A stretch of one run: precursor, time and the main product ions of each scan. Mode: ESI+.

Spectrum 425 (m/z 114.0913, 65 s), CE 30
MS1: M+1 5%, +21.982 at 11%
74.4251/999

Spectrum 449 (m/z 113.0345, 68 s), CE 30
105.7776/985, 79.3613/999, 58.4534/800

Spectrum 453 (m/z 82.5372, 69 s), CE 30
80.0347/398, 72.0282/24, 71.0296/999, 62.0244/34, 56.9655/45, 55.0549/228

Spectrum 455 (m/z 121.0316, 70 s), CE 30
97.4237/673, 88.6727/555, 83.4695/551, 70.0791/999, 65.1531/525

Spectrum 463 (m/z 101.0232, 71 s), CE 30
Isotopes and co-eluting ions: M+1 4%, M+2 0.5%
79.0132/643, 69.6378/833, 69.6345/999

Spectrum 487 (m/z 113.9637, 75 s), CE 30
111.6027/250, 97.4276/301, 97.4226/466, 91.6957/283, 90.6990/248, 68.9157/999, 52.0248/259

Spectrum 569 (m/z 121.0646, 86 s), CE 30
80.3913/999, 54.8572/889

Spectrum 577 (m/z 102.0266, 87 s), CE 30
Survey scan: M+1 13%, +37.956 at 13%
97.4280/309, 97.4222/452, 75.9681/199, 73.2277/194, 68.4671/999

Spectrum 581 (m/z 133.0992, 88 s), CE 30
102.9220/39, 100.1204/35, 87.0999/999, 86.0966/258, 70.0738/133, 69.0705/32, 51.0139/33

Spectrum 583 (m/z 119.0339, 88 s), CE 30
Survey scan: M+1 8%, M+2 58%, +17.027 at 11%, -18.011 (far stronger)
97.4232/508, 71.6222/404, 68.6392/999, 61.6135/364, 52.0341/357, 52.0064/369

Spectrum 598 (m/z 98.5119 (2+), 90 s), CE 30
131.9738/84, 98.5120/64, 97.0101/64, 87.0043/157, 81.0700/999, 81.0338/102, 79.0544/290, 72.9376/171, 71.0496/160, 70.0656/441, 69.0340/556, 68.8984/187, 58.9234/61, 57.9355/70, 57.0339/124, 55.0548/164, 53.3448/53, 53.0392/104

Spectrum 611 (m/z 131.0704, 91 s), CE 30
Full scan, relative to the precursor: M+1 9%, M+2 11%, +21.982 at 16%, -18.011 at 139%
119.8078/28, 119.3904/27, 97.4255/34, 86.0965/999, 79.7567/28, 69.0705/58, 66.7412/26, 58.1181/28, 55.9836/26, 52.3500/30

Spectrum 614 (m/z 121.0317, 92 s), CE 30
89.2884/814, 82.0313/778, 70.5967/999, 62.5391/689, 62.4398/755, 61.6398/823, 59.7174/793, 54.8674/851, 51.5115/761, 51.2749/700

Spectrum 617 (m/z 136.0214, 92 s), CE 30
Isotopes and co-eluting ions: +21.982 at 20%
136.0214/999, 101.5998/399, 100.7056/428, 95.4318/402, 94.6204/390, 69.9793/803, 51.4851/405

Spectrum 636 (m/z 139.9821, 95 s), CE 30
139.9821/658, 128.3984/189, 116.9662/999, 111.5039/194, 85.6563/244, 70.0324/386

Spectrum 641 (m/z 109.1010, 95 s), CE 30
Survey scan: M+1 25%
68.0578/881, 65.8924/999

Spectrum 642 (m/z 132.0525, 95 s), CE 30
92.4794/43, 86.0966/999

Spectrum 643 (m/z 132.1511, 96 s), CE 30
124.3044/36, 97.4248/48, 86.4820/34, 86.0966/999, 83.9163/43, 69.9893/54, 66.6371/40, 56.3329/32, 55.8088/35, 55.4231/33, 55.1537/34

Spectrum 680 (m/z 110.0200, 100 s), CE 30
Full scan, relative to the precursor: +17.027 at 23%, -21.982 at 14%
88.1569/795, 68.8732/999

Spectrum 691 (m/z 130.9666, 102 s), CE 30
86.0966/999, 72.3475/157, 69.8447/344

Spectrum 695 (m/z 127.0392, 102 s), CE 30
118.1329/868, 98.3731/905, 93.5532/805, 62.5975/890, 57.9229/999, 54.8834/870, 53.8173/831

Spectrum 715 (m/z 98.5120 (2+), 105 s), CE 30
131.9741/115, 115.9640/62, 113.9635/209, 98.5119/80, 97.0094/91, 90.9479/57, 88.0043/64, 87.0040/320, 81.0700/999, 79.0547/245, 72.9374/226, 71.0497/115, 70.0656/193, 69.0341/109, 57.9354/125, 56.9428/83, 55.0548/168, 53.0392/58

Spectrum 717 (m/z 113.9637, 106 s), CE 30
102.8292/721, 97.4258/783, 79.2289/694, 69.7151/999, 69.4276/760, 61.1686/639, 59.3447/607, 58.0581/612

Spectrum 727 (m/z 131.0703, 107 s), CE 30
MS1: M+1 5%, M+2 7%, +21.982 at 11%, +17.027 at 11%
92.1088/469, 91.6729/489, 86.0965/999, 61.0301/544

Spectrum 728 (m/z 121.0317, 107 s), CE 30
119.2074/414, 107.6134/362, 97.4238/793, 69.0575/411, 69.0542/999, 61.5896/364

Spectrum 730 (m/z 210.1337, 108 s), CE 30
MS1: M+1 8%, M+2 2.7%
53.0244/999

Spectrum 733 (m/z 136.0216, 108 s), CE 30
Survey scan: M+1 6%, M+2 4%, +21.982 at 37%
136.0215/999, 107.6938/500, 85.8613/443, 85.1083/488, 78.4945/571, 71.1950/551, 69.7677/832, 53.6962/478

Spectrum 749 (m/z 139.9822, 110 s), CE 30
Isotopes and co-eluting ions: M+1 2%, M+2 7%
139.9822/635, 116.9658/999, 96.1091/174, 57.0267/146

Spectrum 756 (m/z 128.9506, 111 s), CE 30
73.2003/374, 69.4409/999, 60.0602/428

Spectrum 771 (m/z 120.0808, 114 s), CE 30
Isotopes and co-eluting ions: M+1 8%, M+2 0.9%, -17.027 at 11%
77.9606/991, 73.0323/939, 65.4280/999

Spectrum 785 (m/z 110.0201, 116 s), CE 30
102.4075/739, 97.4258/999, 94.7492/819, 77.3700/751, 53.2957/838

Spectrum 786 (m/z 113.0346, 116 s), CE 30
89.2345/700, 70.2951/999, 54.5124/641, 54.3205/738

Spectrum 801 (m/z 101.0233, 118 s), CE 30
97.6234/316, 97.4262/589, 69.5702/270, 68.9641/999, 59.3660/233, 59.2078/249, 52.4575/272

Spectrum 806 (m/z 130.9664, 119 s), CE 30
119.7379/785, 106.2355/822, 72.0236/839, 70.3630/999

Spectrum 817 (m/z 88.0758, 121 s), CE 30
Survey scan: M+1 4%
88.0757/999, 70.0655/27

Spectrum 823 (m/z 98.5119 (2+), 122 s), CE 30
131.9743/179, 116.9655/56, 115.9640/63, 113.9635/250, 97.0096/179, 96.0094/80, 90.9478/88, 88.0042/108, 87.0043/276, 81.0701/999, 79.0544/249, 72.9376/210, 71.0497/111, 70.0656/178, 57.9355/99, 57.0342/66, 56.9427/134, 55.0549/131

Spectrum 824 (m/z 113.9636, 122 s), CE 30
86.9533/805, 81.0681/781, 70.4767/999, 61.2886/755, 59.4751/801, 51.6169/842, 51.4180/729

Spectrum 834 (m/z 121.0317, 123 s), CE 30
97.4255/516, 88.4150/300, 75.3785/344, 69.1443/999, 66.3500/368, 57.4102/259

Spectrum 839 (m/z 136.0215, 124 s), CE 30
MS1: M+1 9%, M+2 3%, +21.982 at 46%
136.0212/999, 131.4419/390, 97.4245/431, 69.9777/572, 63.4525/362, 56.3364/363, 52.0889/395

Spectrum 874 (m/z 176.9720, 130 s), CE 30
161.0790/30, 160.0756/999, 132.0807/24

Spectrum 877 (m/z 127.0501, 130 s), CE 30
122.6846/999, 85.4908/966, 84.5434/931, 73.1463/881, 62.3519/853, 60.3090/910, 57.9400/835

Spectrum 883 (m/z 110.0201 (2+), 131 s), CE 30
200.2995/999, 157.8484/800, 145.6478/747, 119.7749/771, 80.6255/793, 69.8619/740, 68.9199/658, 53.8593/760

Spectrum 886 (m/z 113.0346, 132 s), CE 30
103.8388/776, 99.7875/819, 92.0365/999

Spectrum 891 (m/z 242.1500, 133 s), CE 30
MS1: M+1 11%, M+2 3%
179.0813/999, 105.0437/580, 99.8804/573, 73.0965/531

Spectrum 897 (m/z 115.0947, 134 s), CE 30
63.8171/838, 50.5193/999

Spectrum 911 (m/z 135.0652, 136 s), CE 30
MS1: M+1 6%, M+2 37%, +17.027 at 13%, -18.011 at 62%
80.3754/782, 70.2609/999, 69.8165/835

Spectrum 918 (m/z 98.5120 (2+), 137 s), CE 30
131.9744/167, 116.9660/77, 115.9637/112, 113.9635/314, 98.5121/91, 97.0096/133, 96.0094/84, 90.9477/124, 87.0040/321, 81.0701/999, 79.0545/291, 72.9376/231, 71.0496/107, 70.0657/150, 69.0341/104, 57.9354/155, 56.9428/91, 55.0548/167

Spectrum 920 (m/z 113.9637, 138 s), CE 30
105.7325/910, 95.3306/955, 94.5456/908, 80.7256/830, 75.3632/909, 70.5949/999, 66.6549/855, 62.8641/926, 61.4463/930, 54.1367/942, 51.1392/910

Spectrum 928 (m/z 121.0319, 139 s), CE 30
112.6092/400, 97.4276/420, 97.4224/594, 74.4366/374, 73.5454/411, 69.0553/482, 69.0519/999

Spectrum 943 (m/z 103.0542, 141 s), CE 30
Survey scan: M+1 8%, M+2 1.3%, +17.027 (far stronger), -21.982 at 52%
85.8894/999

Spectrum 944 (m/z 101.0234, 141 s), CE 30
53.3338/999, 51.0824/962

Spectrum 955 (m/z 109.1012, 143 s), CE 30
81.0071/999

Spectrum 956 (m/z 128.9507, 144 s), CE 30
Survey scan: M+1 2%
121.7403/573, 118.5918/527, 73.5831/619, 70.4138/999, 64.7604/561, 57.9641/559

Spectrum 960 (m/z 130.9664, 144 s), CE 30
100.3958/999, 98.0028/833, 80.7918/894, 74.0731/853, 70.2314/949

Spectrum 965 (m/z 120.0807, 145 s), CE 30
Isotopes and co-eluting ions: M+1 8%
110.4342/976, 102.9764/999, 65.5279/825, 61.7255/793

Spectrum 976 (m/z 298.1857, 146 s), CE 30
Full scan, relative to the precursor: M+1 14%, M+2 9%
253.1281/792, 240.9849/320, 235.1178/578, 228.0623/350, 187.0718/331, 152.0567/999, 119.9120/298, 87.0445/315

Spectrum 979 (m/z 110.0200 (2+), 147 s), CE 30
211.7011/348, 193.2925/334, 177.5569/369, 166.3600/350, 136.5556/342, 126.2348/400, 104.3349/395, 97.6561/353, 97.4235/759, 86.4317/379, 78.5512/333, 77.2580/394, 68.9539/999, 53.7727/333, 50.6356/394, 50.0326/343

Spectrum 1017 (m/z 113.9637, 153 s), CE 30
97.4243/999, 77.0518/748, 54.7119/836, 52.3693/716

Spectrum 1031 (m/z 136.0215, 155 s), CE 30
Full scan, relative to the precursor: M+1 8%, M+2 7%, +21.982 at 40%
136.0213/999, 103.5866/587, 102.8643/656, 97.4264/694, 90.2766/599, 88.9911/538, 63.1845/497, 61.5085/493

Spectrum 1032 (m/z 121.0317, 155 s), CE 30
104.8069/530, 97.4285/571, 97.4230/744, 93.9606/540, 78.3298/506, 69.7675/999

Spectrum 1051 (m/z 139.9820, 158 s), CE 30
139.9820/920, 116.9658/999, 94.3211/206, 84.2205/224, 83.5308/201, 64.6550/213, 51.9870/234

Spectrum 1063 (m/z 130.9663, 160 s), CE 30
122.2018/921, 113.9734/887, 111.1796/866, 97.4246/999, 77.4058/841

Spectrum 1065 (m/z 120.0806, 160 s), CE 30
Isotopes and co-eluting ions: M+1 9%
114.8203/999, 108.6042/944, 97.4263/988, 84.5887/940, 67.0615/928, 56.0942/978, 53.1266/934

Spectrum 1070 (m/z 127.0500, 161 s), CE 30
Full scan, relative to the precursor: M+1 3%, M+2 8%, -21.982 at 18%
97.4227/999, 69.6172/848, 69.6140/670, 65.3561/574, 51.0470/653

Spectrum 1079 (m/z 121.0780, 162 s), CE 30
83.3114/865, 75.5493/818, 73.6809/881, 65.1497/832, 63.4392/999, 62.1017/924, 52.6479/926

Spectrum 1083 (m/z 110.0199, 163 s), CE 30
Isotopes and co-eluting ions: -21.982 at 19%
97.4256/494, 88.1884/396, 69.5386/999, 69.5352/434

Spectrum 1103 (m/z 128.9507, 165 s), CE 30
107.0386/943, 90.4315/737, 83.5332/808, 79.4464/805, 70.2911/999, 62.5266/773, 58.5495/871, 55.8863/801

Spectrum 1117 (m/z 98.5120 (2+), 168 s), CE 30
131.9741/161, 116.9657/51, 113.9637/233, 97.0096/128, 96.0092/73, 90.9478/113, 88.0047/95, 87.0041/435, 81.0701/999, 79.0545/223, 72.9378/242, 71.0496/242, 70.0656/157, 70.0104/58, 57.9354/106, 57.0340/78, 55.0548/123, 53.0393/63

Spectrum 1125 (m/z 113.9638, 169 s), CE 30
97.4276/473, 97.4219/404, 94.2367/236, 68.1675/999, 68.1634/697, 60.5374/260

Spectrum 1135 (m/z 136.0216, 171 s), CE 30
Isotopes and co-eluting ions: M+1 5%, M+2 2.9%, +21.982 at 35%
136.0215/999, 97.4259/304, 95.4776/291, 92.1769/266, 84.3260/290

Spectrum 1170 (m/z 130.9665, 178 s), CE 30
102.9423/939, 102.9213/999, 72.4503/963, 71.3615/989

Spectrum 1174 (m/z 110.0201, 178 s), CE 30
97.4267/547, 69.5373/999

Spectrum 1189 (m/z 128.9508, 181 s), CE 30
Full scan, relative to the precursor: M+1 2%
115.7014/288, 104.1024/245, 97.4255/551, 71.5159/281, 68.5559/999, 56.5674/286, 50.7892/295

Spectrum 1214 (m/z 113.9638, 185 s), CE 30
97.4257/515, 91.6467/146, 81.9180/137, 80.7183/140, 74.9505/146, 71.4129/176, 68.1655/999, 62.1427/149

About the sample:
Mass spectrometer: Thermo Scientific Q Exactive Plus
